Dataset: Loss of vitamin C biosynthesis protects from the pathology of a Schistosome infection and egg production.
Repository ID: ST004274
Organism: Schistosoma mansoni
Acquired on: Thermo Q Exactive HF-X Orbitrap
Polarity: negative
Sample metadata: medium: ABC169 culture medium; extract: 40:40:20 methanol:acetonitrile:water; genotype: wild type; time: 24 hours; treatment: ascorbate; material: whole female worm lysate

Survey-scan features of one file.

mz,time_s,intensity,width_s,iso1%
283.138,70,3.0e6,10,-
421.227,70,2.7e6,11,-
237.150,70,2.5e6,11,-
317.251,70,2.3e6,11,-
96.960,70,2.2e6,12,-
199.174,70,2.2e6,6,-
489.277,70,2.2e6,9,-
397.227,70,2.0e6,5,-
433.332,70,1.8e6,9,-
335.296,70,1.5e6,6,-
76.970,70,1.1e6,12,-
285.244,71,2.6e6,10,-
167.038,71,2.0e6,8,-
416.022,71,2.0e6,14,-
397.307,71,2.0e6,8,-
315.171,71,1.9e6,6,-
308.268,71,1.8e6,12,-
722.513,71,1.8e6,12,-
300.493,71,1.6e6,16,-
421.155,71,1.6e6,8,-
287.223,71,1.6e6,14,-
306.252,71,1.5e6,7,-
390.240,71,1.4e6,7,-
218.986,71,1.3e6,7,-
77.875,71,1.3e6,12,-
239.094,71,9.9e5,11,-
283.155,72,2.4e6,9,-
314.168,72,2.1e6,11,-
669.458,72,2.1e6,6,-
329.233,72,2.1e6,11,-
257.176,72,2.0e6,12,-
251.129,72,1.7e6,9,-
205.214,72,1.5e6,14,-
114.936,72,1.5e6,7,-
235.134,72,1.4e6,14,-
250.145,72,8.3e5,31,-
335.223,73,2.9e6,8,-
181.160,73,2.8e6,7,-
239.165,73,2.4e6,10,-
253.181,73,2.3e6,12,-
267.160,73,2.2e6,6,-
255.124,73,2.1e6,11,-
883.533,73,2.1e6,8,-
909.550,73,1.9e6,6,50
245.140,73,1.8e6,9,-
421.281,73,1.8e6,7,-
417.155,73,1.6e6,7,-
868.607,73,1.5e6,7,-
193.087,73,1.2e6,11,-
317.161,73,1.1e6,9,-
195.103,73,1.0e6,10,-
183.013,74,2.8e6,5,-
166.040,74,2.3e6,8,-
220.098,74,1.7e6,5,-
820.549,74,1.7e6,8,-
259.155,74,1.7e6,7,-
153.129,74,1.6e6,7,-
273.134,74,1.5e6,9,-
301.202,76,2.5e6,6,-
861.549,76,2.1e6,8,-
207.167,76,2.0e6,15,-
225.407,76,2.0e6,11,-
241.108,76,1.9e6,8,-
864.574,76,1.7e6,5,-
231.160,76,1.7e6,9,-
192.067,76,1.7e6,9,-
585.328,76,1.6e6,5,-
300.490,76,1.5e6,16,-
139.077,76,1.4e6,6,-
194.082,76,1.4e6,8,-
283.119,76,1.3e6,8,-
287.187,76,1.1e6,9,-
121.031,76,1.1e6,9,-
301.166,76,1.1e6,7,-
87.009,77,2.1e6,11,-
271.192,77,2.1e6,12,-
299.186,77,1.6e6,10,-
285.171,77,1.2e6,12,-
125.097,78,2.9e6,6,-
191.108,78,2.9e6,8,-
506.325,78,2.6e6,5,-
247.072,78,2.6e6,3,-
179.071,78,2.6e6,3,-
528.309,78,2.3e6,3,-
242.070,78,2.3e6,3,-
183.103,78,2.1e6,11,-
225.008,78,2.0e6,16,-
219.103,78,1.6e6,10,-
229.108,78,1.6e6,5,-
165.092,78,1.5e6,9,-
225.113,78,1.5e6,15,-
259.119,78,1.4e6,3,-
201.077,78,1.0e6,6,-
181.087,78,9.3e5,3,-
211.098,78,8.6e5,5,-
597.305,79,2.9e6,3,-
151.076,79,2.5e6,10,-
203.129,79,2.4e6,6,-
243.172,79,2.3e6,3,-
243.124,79,2.2e6,9,-
